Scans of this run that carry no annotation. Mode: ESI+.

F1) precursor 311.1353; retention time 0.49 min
166.059:999 120.053:278 84.077:146 136.074:120 116.068:89 178.086:78 237.130:77 213.123:74 167.063:71 129.100:69

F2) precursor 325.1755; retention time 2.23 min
207.111:999 325.173:774 189.103:177 107.058:106 84.078:106 225.120:100 208.116:77 101.058:63 108.042:60

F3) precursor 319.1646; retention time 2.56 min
319.163:999 219.111:614 119.059:152 220.114:97 120.063:26 266.032:26

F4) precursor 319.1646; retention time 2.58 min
319.163:999 219.111:914 119.058:207 220.115:149 84.079:47

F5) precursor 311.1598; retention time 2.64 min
311.159:999 211.105:265 193.095:213 309.180:192 209.126:178 293.150:72 101.058:61 112.037:52 237.038:52 194.096:46

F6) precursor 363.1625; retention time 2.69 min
363.162:999 305.157:438 306.160:88 110.071:69 136.070:53 176.102:47 343.138:47 293.123:42 325.134:40 188.067:36

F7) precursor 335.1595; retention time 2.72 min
335.158:999 235.106:742 236.108:109 135.053:108 101.055:42 84.079:34

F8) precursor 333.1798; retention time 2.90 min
333.179:999 233.128:516 133.074:102 234.129:62 101.058:46 70.063:43 84.082:39 318.176:34 204.065:30 120.077:29

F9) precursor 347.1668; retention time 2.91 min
347.165:999 114.064:158 120.079:86 215.077:73 249.122:57 187.144:53 110.069:52 290.148:51 152.086:49 297.138:48

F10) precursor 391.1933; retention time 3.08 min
391.192:999 84.080:118 311.019:106 129.099:102 136.073:94 389.210:86 259.078:82 329.131:80 329.040:78 178.087:72

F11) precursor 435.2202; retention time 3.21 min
435.218:999 86.093:104 116.068:88 130.084:76 147.042:73 110.066:72 134.094:68 349.181:67 84.079:64 206.084:64

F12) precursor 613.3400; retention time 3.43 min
613.343:999 84.079:90 213.122:88 507.233:66 512.758:54 114.087:54 485.219:52 116.068:52 371.171:52

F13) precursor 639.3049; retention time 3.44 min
452.217:999 311.139:433 619.277:394 453.221:247 478.195:241 166.084:212 479.201:167 339.131:162 337.117:148 313.152:137

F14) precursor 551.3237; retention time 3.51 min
551.322:999 248.128:78 191.066:72 287.160:64 387.238:55 263.140:53 146.077:49 116.069:47 86.095:45 549.241:35

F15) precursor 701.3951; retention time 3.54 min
701.393:999 644.012:119 116.071:41 201.124:34 86.094:31 180.100:23 129.097:23 149.052:22 173.090:22 131.082:22

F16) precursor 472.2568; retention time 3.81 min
472.255:999 271.057:110 345.172:72 166.087:65 469.245:55 185.133:54 156.078:53 247.140:53 112.987:51 160.110:50

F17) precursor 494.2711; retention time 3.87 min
494.269:999 184.071:130 355.042:103 333.059:95 385.051:74 110.065:66 156.076:54 140.063:51 131.001:50 331.151:50

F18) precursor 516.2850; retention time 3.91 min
516.282:999 513.270:82 129.101:51 116.068:50 84.079:49 137.060:46 333.068:44 120.081:42 514.322:41 283.226:38

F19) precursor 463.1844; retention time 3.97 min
463.185:999 194.115:294 350.205:152 297.123:105 138.057:85 239.136:82 84.078:74 388.896:74 300.140:68 110.071:66

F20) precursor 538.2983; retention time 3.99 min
538.301:999 148.001:332 501.371:182 129.100:147 130.081:147 519.375:134 536.440:133 488.999:129 536.244:128 521.272:124

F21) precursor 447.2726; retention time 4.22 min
447.271:999 445.258:143 404.290:126 110.070:105 156.075:54 389.095:49 445.215:46 145.101:40 118.085:39 227.115:37

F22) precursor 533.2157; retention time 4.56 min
142.936:999 417.240:201 413.269:130 533.213:118 435.252:86 144.933:63 465.249:63 414.268:57 429.230:55 447.240:41

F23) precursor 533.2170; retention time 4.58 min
142.936:999 533.216:210 415.316:186 417.238:164 447.239:92 435.242:88 413.266:86 414.268:65 429.234:56 465.254:55

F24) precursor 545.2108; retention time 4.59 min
543.329:999 447.242:97 527.200:92 411.222:86 429.302:74 355.257:61 411.291:46

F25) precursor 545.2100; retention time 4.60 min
543.328:999 411.221:117 447.246:89 527.200:80 429.297:63 525.315:63 355.263:61 545.204:56 528.208:50 411.295:48

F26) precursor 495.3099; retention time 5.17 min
495.307:999 451.246:41 464.242:30 447.238:24 445.223:22 429.261:21 429.229:21 149.093:20 120.966:19 136.115:19

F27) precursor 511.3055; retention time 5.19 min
511.303:999 509.287:141 473.287:40 147.113:37 395.329:33 453.257:32 156.075:30 161.128:29 409.308:28 163.150:27

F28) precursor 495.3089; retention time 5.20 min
495.308:999 465.254:413 447.239:302 448.243:112 453.258:111 466.253:97 429.231:84 451.249:82 484.261:57 464.242:53

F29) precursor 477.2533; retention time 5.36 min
449.256:999 431.246:656 450.261:233 432.249:180 413.234:166 451.263:77 395.223:71 475.337:45

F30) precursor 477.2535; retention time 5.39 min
449.257:999 431.246:731 432.248:264 413.235:199 450.257:196 395.221:142 467.266:86 475.342:85 433.249:79 465.249:49

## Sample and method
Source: Mus musculus
MS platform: maXis
Study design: Tyrosine hydroxylase (TH)-expressing gut-associated neurons in mice were chemogenetically activated with an excitatory DREADD and C21, compared with control virus mice. Fecal samples were collected before and during treatment, and cecal contents at the end, for untargeted metabolomics.
Material: feces
Genotype: TH-Cre
Time: day 5 of C21
Treatment: activating DREADD virus with C21
